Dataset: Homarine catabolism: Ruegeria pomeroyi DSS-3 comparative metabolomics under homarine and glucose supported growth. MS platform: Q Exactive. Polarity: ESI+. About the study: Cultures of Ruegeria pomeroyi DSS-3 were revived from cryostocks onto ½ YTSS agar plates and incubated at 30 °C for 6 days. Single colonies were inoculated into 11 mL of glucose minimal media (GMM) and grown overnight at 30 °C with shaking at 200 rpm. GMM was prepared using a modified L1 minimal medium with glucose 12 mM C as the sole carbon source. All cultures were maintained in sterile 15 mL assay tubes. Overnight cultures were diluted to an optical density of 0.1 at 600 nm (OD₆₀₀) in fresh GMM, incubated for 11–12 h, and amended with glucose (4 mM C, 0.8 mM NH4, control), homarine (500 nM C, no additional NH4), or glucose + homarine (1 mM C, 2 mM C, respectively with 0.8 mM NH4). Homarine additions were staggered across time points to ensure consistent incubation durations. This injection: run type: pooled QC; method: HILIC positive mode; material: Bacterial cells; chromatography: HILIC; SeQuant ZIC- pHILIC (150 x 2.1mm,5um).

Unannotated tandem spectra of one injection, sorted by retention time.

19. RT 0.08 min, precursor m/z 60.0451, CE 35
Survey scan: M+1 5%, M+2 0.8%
# abundant, > 50 %
60.0451

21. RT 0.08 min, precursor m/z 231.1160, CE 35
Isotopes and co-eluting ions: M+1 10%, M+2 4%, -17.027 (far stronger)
# abundant, > 50 %
64.0142 141.0005 167.9126 227.0044

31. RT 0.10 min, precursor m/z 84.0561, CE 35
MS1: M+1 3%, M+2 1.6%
# abundant, > 50 %
84.0562
# low abundance, ≤ 10 %
56.0503

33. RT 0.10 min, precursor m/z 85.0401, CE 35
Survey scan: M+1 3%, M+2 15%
# abundant, > 50 %
85.0402
# low abundance, ≤ 10 %
56.9728 57.0343 57.0707 67.0550

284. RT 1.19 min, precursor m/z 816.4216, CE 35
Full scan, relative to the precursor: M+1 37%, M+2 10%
# abundant, > 50 %
99.0445

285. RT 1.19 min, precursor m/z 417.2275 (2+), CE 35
# abundant, > 50 %
99.0445

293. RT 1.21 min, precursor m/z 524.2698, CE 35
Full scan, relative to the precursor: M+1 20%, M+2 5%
# abundant, > 50 %
99.0445
# low abundance, ≤ 10 %
55.0186

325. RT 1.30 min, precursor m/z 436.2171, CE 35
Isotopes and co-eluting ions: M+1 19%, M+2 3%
# abundant, > 50 %
99.0445
# low abundance, ≤ 10 %
55.0186 214.9459

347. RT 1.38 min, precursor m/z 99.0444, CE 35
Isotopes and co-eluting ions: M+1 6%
# abundant, > 50 %
55.0186 99.0445

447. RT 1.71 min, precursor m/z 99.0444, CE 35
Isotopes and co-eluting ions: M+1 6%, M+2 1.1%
# abundant, > 50 %
55.0186 58.0659 99.0445

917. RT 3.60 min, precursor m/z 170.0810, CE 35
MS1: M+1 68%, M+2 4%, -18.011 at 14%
# abundant, > 50 %
152.0706
# less abundant, 10–50 %
134.0602 170.0812

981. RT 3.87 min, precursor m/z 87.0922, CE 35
# abundant, > 50 %
87.0921
# less abundant, 10–50 %
51.1710 51.8235 55.1804 56.7114 56.7752 59.6109 64.4776 64.5249 64.5713 64.5904 64.5925 67.1820 70.1734 74.6741 78.3905 83.5820

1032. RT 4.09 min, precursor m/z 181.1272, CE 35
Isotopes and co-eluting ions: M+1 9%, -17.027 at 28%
# abundant, > 50 %
164.1008
# less abundant, 10–50 %
181.1272
# low abundance, ≤ 10 %
132.0446 136.1059

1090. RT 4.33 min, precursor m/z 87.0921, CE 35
# abundant, > 50 %
70.0658 87.0923
# less abundant, 10–50 %
63.9145 63.9272

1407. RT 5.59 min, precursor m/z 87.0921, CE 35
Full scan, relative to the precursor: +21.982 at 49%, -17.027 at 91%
# abundant, > 50 %
87.0923
# less abundant, 10–50 %
61.9948 67.0227 70.0658

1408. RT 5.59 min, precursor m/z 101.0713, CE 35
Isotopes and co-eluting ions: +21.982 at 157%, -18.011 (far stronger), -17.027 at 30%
# abundant, > 50 %
59.0611 73.0475 86.0619
# less abundant, 10–50 %
66.9505 76.0777

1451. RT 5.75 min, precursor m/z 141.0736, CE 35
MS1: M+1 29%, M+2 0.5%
# abundant, > 50 %
141.0737
# low abundance, ≤ 10 %
78.0344 96.0449 97.0844 124.0394

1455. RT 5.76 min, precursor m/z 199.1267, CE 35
# abundant, > 50 %
141.0738
# low abundance, ≤ 10 %
59.0611 84.0017 88.9884 89.0620 119.8585

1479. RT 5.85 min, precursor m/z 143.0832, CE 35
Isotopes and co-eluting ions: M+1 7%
# abundant, > 50 %
143.0835
# low abundance, ≤ 10 %
96.0449 97.0510 97.0844 98.0544 98.0907 99.0940 125.0712 126.0489

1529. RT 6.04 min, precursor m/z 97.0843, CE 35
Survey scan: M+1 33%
# abundant, > 50 %
97.0844
# low abundance, ≤ 10 %
53.0395 78.9932

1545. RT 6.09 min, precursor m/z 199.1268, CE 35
# abundant, > 50 %
141.0738
# low abundance, ≤ 10 %
59.0613 74.0971

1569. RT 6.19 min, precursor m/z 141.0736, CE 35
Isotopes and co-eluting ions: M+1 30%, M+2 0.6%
# abundant, > 50 %
141.0737
# low abundance, ≤ 10 %
78.0345 96.0449 97.0844 124.0394

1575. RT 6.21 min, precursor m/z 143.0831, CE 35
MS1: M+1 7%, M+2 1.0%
# abundant, > 50 %
143.0835
# low abundance, ≤ 10 %
96.0450 97.0512 97.0844 98.0545 99.0940 126.0492

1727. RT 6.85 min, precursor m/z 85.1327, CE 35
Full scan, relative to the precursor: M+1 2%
# abundant, > 50 %
68.1301 85.1328
# less abundant, 10–50 %
66.1161

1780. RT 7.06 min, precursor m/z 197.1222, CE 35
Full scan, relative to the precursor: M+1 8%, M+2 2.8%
# abundant, > 50 %
138.0883
# less abundant, 10–50 %
152.1008 166.0833
# low abundance, ≤ 10 %
119.0717 133.0843 179.0894 197.1222

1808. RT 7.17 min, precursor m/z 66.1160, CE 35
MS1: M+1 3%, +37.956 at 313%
# abundant, > 50 %
66.1161
# low abundance, ≤ 10 %
59.9497 62.0879

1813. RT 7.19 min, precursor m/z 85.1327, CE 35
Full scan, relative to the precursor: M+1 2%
# abundant, > 50 %
66.1160 68.1301 85.1327

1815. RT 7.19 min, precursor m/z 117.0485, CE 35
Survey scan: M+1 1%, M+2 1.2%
# abundant, > 50 %
117.0486
# low abundance, ≤ 10 %
72.0429 99.0252 99.0383

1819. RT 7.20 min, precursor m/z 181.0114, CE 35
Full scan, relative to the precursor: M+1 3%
# abundant, > 50 %
181.0114
# low abundance, ≤ 10 %
119.9917 136.9944 163.0010

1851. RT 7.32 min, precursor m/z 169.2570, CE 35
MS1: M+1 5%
# abundant, > 50 %
85.1328
# low abundance, ≤ 10 %
68.1302

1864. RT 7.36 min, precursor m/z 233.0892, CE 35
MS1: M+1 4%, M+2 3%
# abundant, > 50 %
117.0486
# less abundant, 10–50 %
217.9542
# low abundance, ≤ 10 %
68.0564 123.8629 153.1276 217.9396

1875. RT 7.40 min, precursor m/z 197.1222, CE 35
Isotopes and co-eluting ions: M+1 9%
# abundant, > 50 %
138.0883
# less abundant, 10–50 %
152.1008
# low abundance, ≤ 10 %
133.0840 151.0947 166.0832 179.0897

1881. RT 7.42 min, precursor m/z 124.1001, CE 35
# abundant, > 50 %
124.1002
# low abundance, ≤ 10 %
62.0730 63.0808

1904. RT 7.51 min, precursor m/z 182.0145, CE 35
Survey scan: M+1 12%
# abundant, > 50 %
182.0148
# low abundance, ≤ 10 %
119.9915 120.9949 137.9975 140.0452 164.0042

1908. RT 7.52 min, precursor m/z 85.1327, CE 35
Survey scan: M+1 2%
# abundant, > 50 %
68.1302 85.1328
# less abundant, 10–50 %
66.1161

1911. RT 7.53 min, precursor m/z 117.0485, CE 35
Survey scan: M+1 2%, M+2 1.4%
# abundant, > 50 %
117.0485
# low abundance, ≤ 10 %
72.0428 99.0252

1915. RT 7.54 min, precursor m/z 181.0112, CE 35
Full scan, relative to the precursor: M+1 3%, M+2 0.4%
# abundant, > 50 %
181.0114
# less abundant, 10–50 %
119.9917
# low abundance, ≤ 10 %
118.9839 136.9943 163.0009

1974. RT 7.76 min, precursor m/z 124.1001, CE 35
# abundant, > 50 %
124.1002
# low abundance, ≤ 10 %
62.0730 63.0808

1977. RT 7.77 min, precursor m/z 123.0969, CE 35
# abundant, > 50 %
123.0969
# low abundance, ≤ 10 %
61.0697 61.0760 62.0730 62.0774 62.0838 63.0808

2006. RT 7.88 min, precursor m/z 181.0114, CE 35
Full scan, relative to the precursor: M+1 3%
# abundant, > 50 %
181.0115
# low abundance, ≤ 10 %
104.9685 119.9917 136.9943 163.0009
